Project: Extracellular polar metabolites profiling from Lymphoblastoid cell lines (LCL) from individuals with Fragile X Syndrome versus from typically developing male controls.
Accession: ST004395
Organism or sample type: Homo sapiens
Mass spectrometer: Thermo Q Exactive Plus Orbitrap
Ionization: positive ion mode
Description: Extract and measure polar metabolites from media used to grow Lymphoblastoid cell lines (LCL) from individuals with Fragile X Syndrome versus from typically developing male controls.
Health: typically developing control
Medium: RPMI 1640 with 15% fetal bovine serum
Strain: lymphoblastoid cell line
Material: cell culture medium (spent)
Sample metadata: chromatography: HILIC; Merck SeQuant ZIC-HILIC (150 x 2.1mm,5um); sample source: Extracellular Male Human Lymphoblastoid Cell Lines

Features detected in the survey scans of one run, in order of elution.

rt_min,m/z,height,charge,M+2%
6.56,164.082,4.5e4,-,-
6.56,169.072,4.5e4,-,-
6.56,218.138,4.4e4,-,-
6.56,98.984,4.3e4,-,-
6.56,174.131,3.9e4,-,-
6.56,118.045,3.8e4,-,-
6.58,162.050,3.6e5,-,-
6.58,159.113,1.9e5,-,-
6.58,118.092,1.2e5,-,-
6.58,202.042,7.7e4,-,-
6.58,301.110,7.4e4,-,-
6.58,118.095,6.6e4,-,-
6.58,320.142,5.5e4,-,-
6.58,342.319,5.2e4,-,-
6.58,159.121,4.7e4,-,-
6.58,246.181,4.3e4,-,-
6.58,169.170,3.6e4,-,-
6.61,112.100,9.5e4,-,-
6.61,278.123,9.4e4,-,-
6.61,154.134,9.1e4,-,-
6.61,222.108,8.1e4,-,-
6.61,120.102,5.5e4,-,-
6.61,89.073,3.9e4,-,-
6.61,271.143,3.8e4,-,-
6.63,145.097,1.2e5,-,-
6.63,75.056,7.5e4,-,-
6.63,226.107,6.7e4,-,-
6.63,130.097,6.3e4,-,-
6.63,71.050,5.6e4,-,-
6.63,156.113,5.2e4,-,-
6.63,168.113,5.0e4,-,-
6.63,216.196,4.9e4,-,-
6.63,252.144,4.9e4,-,-
6.63,263.081,4.5e4,-,-
6.63,158.137,3.5e4,-,-
6.66,616.176,1.3e5,-,-
6.66,311.051,1.1e5,-,-
6.66,289.069,1.0e5,-,-
6.66,277.199,8.4e4,-,-
6.66,234.185,3.9e4,-,-
6.68,155.081,1.3e5,-,-
6.68,112.076,1.0e5,-,-
6.70,144.138,2.1e5,-,-
6.70,124.041,5.3e4,-,-
6.73,182.085,1.1e5,-,-
6.73,198.017,9.4e4,-,-
6.73,417.376,8.0e4,-,-
6.73,260.071,7.3e4,-,-
6.73,157.170,6.7e4,-,-
6.75,169.017,1.4e5,-,-
6.75,145.133,1.2e5,-,-
6.75,575.129,1.0e5,-,-
6.75,311.030,8.1e4,-,-
6.75,190.126,6.9e4,-,-
6.78,116.060,3.2e5,-,-
6.78,337.178,2.6e5,-,-
6.78,152.082,1.8e5,-,-
6.78,71.063,1.7e5,-,-
6.78,309.035,1.7e5,-,-
6.78,531.350,1.2e5,-,-
6.78,141.983,1.2e5,-,-
6.78,297.079,9.7e4,-,-
6.78,146.154,6.6e4,-,-
6.80,98.060,2.2e5,-,-
6.80,368.166,1.7e5,-,-
6.80,140.126,1.5e5,-,-
6.80,175.119,1.3e5,-,-
6.80,254.043,1.1e5,-,-
6.80,185.103,1.1e5,-,-
6.82,327.158,1.3e5,-,-
6.82,89.072,1.0e5,-,-
6.82,212.100,7.9e4,-,-
6.82,164.070,5.9e4,-,-
6.85,287.053,2.1e5,-,-
6.85,353.063,1.8e5,-,-
6.85,375.045,1.7e5,-,-
6.85,192.074,1.5e5,-,-
6.85,445.164,1.5e5,-,-
6.85,283.132,1.4e5,-,-
6.85,363.089,1.3e5,-,-
6.85,146.092,9.6e4,-,-
6.85,185.165,9.6e4,-,-
6.85,142.142,8.7e4,-,-
6.85,180.138,8.0e4,-,-
6.85,97.056,5.4e4,-,-
6.87,273.108,2.6e5,-,-
6.87,126.091,1.2e5,-,-
6.87,139.086,9.0e4,-,-
6.87,167.081,8.9e4,-,-
6.87,71.073,8.3e4,-,-
6.87,220.093,7.2e4,-,-
6.87,257.147,7.0e4,-,-
6.87,107.061,5.6e4,-,-
6.90,171.090,2.2e5,-,-
6.90,194.117,1.9e5,-,-
6.90,183.078,1.7e5,-,-
6.90,202.107,1.4e5,-,-
6.90,117.960,8.6e4,-,-
6.90,193.133,8.6e4,-,-
6.90,279.027,8.0e4,-,-
6.90,109.065,7.4e4,-,-
6.90,99.100,6.9e4,-,-
6.90,163.133,5.9e4,-,-
6.92,416.373,2.6e5,-,-
6.92,211.105,2.5e5,-,-
6.92,236.073,1.7e5,-,-
6.92,142.086,1.5e5,-,-
6.92,199.015,1.4e5,-,-
6.92,133.105,1.4e5,-,-
6.92,96.068,1.3e5,-,-
6.92,215.139,8.4e4,-,-
6.92,88.112,7.3e4,-,-
6.94,126.103,3.6e5,-,-
6.94,320.053,1.1e5,-,-
6.94,137.060,1.1e5,-,-
6.94,204.063,8.8e4,-,-
6.94,272.258,6.5e4,-,-
6.94,103.055,6.4e4,-,-
6.94,157.170,6.1e4,-,-
6.94,82.014,4.8e4,-,-
6.97,277.089,3.0e5,-,-
6.97,109.076,2.4e5,-,-
6.97,121.065,2.3e5,-,-
6.97,146.980,2.0e5,-,-
6.97,182.073,1.0e5,-,-
6.97,122.096,9.7e4,-,-
6.97,274.128,7.6e4,-,-
6.97,419.074,7.1e4,-,-
6.97,502.315,6.0e4,-,-
6.97,685.201,5.8e4,-,-
6.97,447.157,5.6e4,-,-
6.97,168.113,5.2e4,-,-
6.97,163.075,5.0e4,-,-
6.99,101.108,2.3e5,-,-
6.99,403.425,1.4e5,-,-
6.99,124.112,1.2e5,-,-
6.99,152.071,9.8e4,-,-
6.99,137.082,9.2e4,-,-
6.99,153.041,8.4e4,-,-
6.99,307.064,8.3e4,-,-
6.99,441.056,7.5e4,-,-
6.99,136.112,7.4e4,-,-
6.99,194.045,7.0e4,-,-
6.99,150.128,6.3e4,-,-
6.99,307.111,6.2e4,-,-
6.99,75.094,6.1e4,-,-
6.99,368.424,6.0e4,-,-
6.99,204.102,4.8e4,-,-
6.99,133.134,3.9e4,-,-
7.02,156.138,1.0e5,-,-
7.02,146.165,7.2e4,-,-
7.02,417.376,6.5e4,-,-
7.02,120.102,5.1e4,-,-
7.02,153.066,4.8e4,-,-
7.02,101.116,4.6e4,-,-
7.04,184.181,4.6e5,1,-
7.04,134.081,2.5e5,-,-
7.04,164.067,2.1e5,-,-
7.04,126.066,9.5e4,-,-
7.04,248.027,8.8e4,-,-
7.04,154.097,8.0e4,-,-
7.04,140.107,6.9e4,-,-
7.04,134.060,5.3e4,-,-
7.04,183.160,5.2e4,-,-
7.04,178.086,5.1e4,-,-
7.04,208.133,3.9e4,-,-
7.06,225.098,7.0e4,-,-
7.06,168.063,5.6e4,-,-
7.06,186.008,5.2e4,-,-
7.06,279.101,5.0e4,-,-
7.06,153.077,3.9e4,-,-
7.09,128.954,3.5e5,-,-
7.09,144.927,9.4e4,-,-
7.09,89.108,8.7e4,-,-
7.09,259.190,6.1e4,-,-
7.09,162.907,5.5e4,-,-
7.09,83.086,4.9e4,-,-
7.09,142.097,4.4e4,-,-
7.09,610.182,3.7e4,-,-
7.11,73.077,3.6e5,-,-
7.11,244.097,2.4e5,-,-
7.11,160.108,1.3e5,-,-
7.11,181.008,1.3e5,-,-
7.11,233.063,1.2e5,-,-
7.11,126.128,1.2e5,-,-
7.11,125.038,9.1e4,-,-
7.11,624.170,8.3e4,-,-
7.11,260.073,7.1e4,-,-
7.11,261.121,6.7e4,-,-
7.11,181.014,6.5e4,-,-
7.11,140.071,3.3e4,-,-
7.11,146.084,3.2e4,-,-
7.14,287.080,4.5e5,1,-
7.14,162.104,2.1e5,-,-
7.14,161.092,1.3e5,-,-
7.14,162.102,9.9e4,-,-
7.14,210.196,6.8e4,-,-
7.14,183.149,6.8e4,-,-
7.14,149.082,6.0e4,-,-
7.14,177.051,5.8e4,-,-
7.14,365.105,5.5e4,-,-
7.14,304.299,5.4e4,-,-
7.14,150.055,4.9e4,-,-
7.14,139.098,4.6e4,-,-
7.14,165.102,4.4e4,-,-
7.14,193.108,3.5e4,-,-
7.16,413.083,2.2e5,-,-
7.16,143.118,1.2e5,-,-
7.16,392.104,8.5e4,-,-
7.16,277.199,8.2e4,-,-
7.16,251.075,5.9e4,-,-
7.16,366.115,5.8e4,-,-
7.16,103.087,5.2e4,-,-
7.16,166.046,4.3e4,-,-
7.16,525.473,4.0e4,-,-
7.16,188.005,3.8e4,-,-
7.16,141.051,3.7e4,-,-
7.16,187.108,3.6e4,-,-
7.16,202.221,3.4e4,-,-
7.18,102.092,2.8e5,-,-
7.18,344.133,2.0e5,-,-
7.18,148.042,1.9e5,-,-
7.18,281.029,7.4e4,-,-
7.18,407.075,7.2e4,-,-
7.18,236.149,5.9e4,-,-
7.18,142.948,4.6e4,-,-
7.21,202.082,4.0e5,1,-
7.21,162.105,3.7e5,-,-
7.21,284.196,2.3e5,-,-
7.21,198.112,7.6e4,-,-
7.21,145.097,6.9e4,-,-
7.21,168.065,6.7e4,-,-
7.21,165.138,6.3e4,-,-
7.21,162.133,6.3e4,-,-
7.21,130.097,6.1e4,-,-
7.21,349.052,5.5e4,-,-
7.21,388.341,5.5e4,-,-
7.21,760.221,5.0e4,-,-
7.21,148.087,4.9e4,-,-
7.21,260.091,3.6e4,-,-
7.23,163.109,2.1e5,-,-
7.23,267.173,1.7e5,-,-
7.23,314.084,1.7e5,-,-
7.23,161.165,1.4e5,-,-
7.23,249.108,1.2e5,-,-
7.23,138.055,1.1e5,-,-
7.23,103.039,1.0e5,-,-
7.23,332.145,7.8e4,-,-
7.23,205.090,7.2e4,-,-
7.23,115.095,6.9e4,-,-
7.23,237.196,6.1e4,-,-
7.23,173.092,5.8e4,-,-
7.23,175.097,5.7e4,-,-
7.23,262.128,5.4e4,-,-
7.23,136.048,5.0e4,-,-
7.23,81.070,4.7e4,-,-
7.23,350.216,3.8e4,-,-
7.23,154.123,3.2e4,-,-
7.26,392.192,2.0e5,-,-
7.26,174.957,1.6e5,-,-
7.26,186.076,1.0e5,-,-
7.26,378.248,7.9e4,-,-
7.26,99.044,6.1e4,-,-
7.26,167.118,5.4e4,-,-
7.26,206.102,5.2e4,-,-
7.26,192.086,5.1e4,-,-
7.26,257.128,4.8e4,-,-
7.26,166.134,4.6e4,-,-
7.26,173.165,4.1e4,-,-
7.28,194.084,3.8e5,-,-
7.28,337.160,2.2e5,-,-
7.28,154.086,2.0e5,-,-
7.28,124.897,1.3e5,-,-
7.28,226.128,9.8e4,-,-
7.28,198.087,7.9e4,-,-
7.28,226.071,7.8e4,-,-
7.28,119.086,7.8e4,-,-
7.28,519.370,7.4e4,-,-
7.28,212.212,6.8e4,-,-
7.28,416.181,6.5e4,-,-
7.28,219.071,6.0e4,-,-
7.28,127.058,5.8e4,-,-
7.28,169.133,5.7e4,-,-
7.28,136.062,5.7e4,-,-
7.28,123.092,5.3e4,-,-
7.28,290.102,5.2e4,-,-
7.28,174.131,3.6e4,-,-
7.28,188.071,3.3e4,-,-
7.30,180.086,4.5e5,-,-
7.30,197.089,4.2e5,-,-
7.30,238.071,1.5e5,-,-
7.30,390.105,1.4e5,-,-
7.30,180.102,1.4e5,-,-
7.30,215.983,1.4e5,-,-
7.30,188.035,1.3e5,-,-
7.30,246.112,8.8e4,-,-
7.30,217.979,8.2e4,-,-
7.30,71.050,7.9e4,-,-
7.30,176.105,6.9e4,-,-
7.30,228.232,6.8e4,-,-
7.30,319.295,6.5e4,-,-
7.30,176.953,6.1e4,-,-
7.30,222.097,6.1e4,-,-
7.30,307.026,5.5e4,-,-
7.30,280.043,5.1e4,-,-
7.30,95.086,5.0e4,-,-
7.30,102.066,4.6e4,-,-
7.30,216.123,4.5e4,-,-
7.33,85.029,2.9e5,-,-
7.33,145.049,2.7e5,-,-
7.33,127.039,2.1e5,-,-
7.33,115.087,1.3e5,-,-
7.33,126.895,1.0e5,-,-
7.33,91.123,7.3e4,-,-
7.33,124.040,6.9e4,-,-
7.33,261.988,6.1e4,-,-
7.33,198.097,5.6e4,-,-
7.33,124.076,5.1e4,-,-
7.33,153.138,4.8e4,-,-
7.33,149.971,4.6e4,-,-
7.33,651.144,4.5e4,-,-
7.33,663.452,4.4e4,-,-
7.33,130.106,3.7e4,-,-
7.35,242.066,2.1e5,-,-
7.35,97.029,1.4e5,-,-
7.35,518.151,1.2e5,-,-
7.35,109.029,6.0e4,-,-
7.35,163.060,5.8e4,-,-
7.35,210.017,4.7e4,-,-
7.35,173.047,4.6e4,-,-
7.35,218.978,3.8e4,-,-
7.35,101.017,3.7e4,-,-
7.35,122.060,3.2e4,-,-
7.37,84.081,3.7e5,-,-
7.37,149.027,3.7e5,-,-
7.37,386.146,3.0e5,-,-
7.37,147.022,2.2e5,-,-
7.37,226.082,2.1e5,-,-
7.37,169.036,1.7e5,-,-
7.37,182.085,1.4e5,-,-
7.37,156.102,1.2e5,-,-
7.37,137.046,1.2e5,-,-
7.37,241.129,1.2e5,-,-
7.37,279.118,1.2e5,-,-
7.37,385.150,1.0e5,-,-
7.37,215.094,7.7e4,-,-
7.37,125.090,7.5e4,-,-
7.37,190.118,6.7e4,-,-
7.37,203.015,4.2e4,-,-
7.37,155.081,4.1e4,-,-
7.37,474.312,3.8e4,-,-
7.40,160.060,6.9e4,-,-
7.40,193.064,6.0e4,-,-
7.40,170.100,5.4e4,-,-
7.40,171.049,4.7e4,-,-
7.40,186.124,4.3e4,-,-
7.40,130.164,3.5e4,-,-
7.42,212.104,9.4e4,-,-
7.42,98.984,6.6e4,-,-
7.45,416.193,3.0e5,-,-
7.45,191.057,2.2e5,-,-
7.45,247.057,1.2e5,-,-
7.45,256.092,1.1e5,-,-
7.45,213.094,8.5e4,-,-
7.45,147.076,6.7e4,-,-
7.45,146.060,6.1e4,-,-
7.45,210.079,4.4e4,-,-
7.45,302.070,4.1e4,-,-
7.45,192.957,3.7e4,-,-
7.45,113.060,3.6e4,-,-
7.47,127.050,1.2e5,-,-
7.47,419.138,9.3e4,-,-
7.47,213.159,4.8e4,-,-
7.47,388.161,4.5e4,-,-
7.49,212.086,1.1e5,-,-
7.49,205.061,1.0e5,-,-
7.49,159.051,4.9e4,-,-
7.49,707.074,4.5e4,-,-
7.49,760.219,3.7e4,-,-
7.49,194.010,2.5e4,-,-
7.52,276.144,1.1e5,-,-
7.52,503.050,1.1e5,-,-
7.52,450.047,9.1e4,-,-
7.52,395.047,8.6e4,-,-
7.52,605.061,4.6e4,-,-
7.52,141.006,4.3e4,-,-
7.52,195.113,3.4e4,-,-
7.52,154.134,2.8e4,-,-
7.54,711.069,3.3e5,-,-
7.54,709.072,1.9e5,-,-
7.54,285.046,1.8e5,-,-
7.54,183.086,1.7e5,-,-
7.54,342.044,1.3e5,-,-
7.54,304.086,8.8e4,-,-
7.54,165.076,7.6e4,-,-
7.54,389.056,7.1e4,-,-
7.54,173.056,3.5e4,-,-
7.54,660.062,3.3e4,-,-
7.54,505.047,3.1e4,-,-
7.57,713.066,3.9e5,1,85
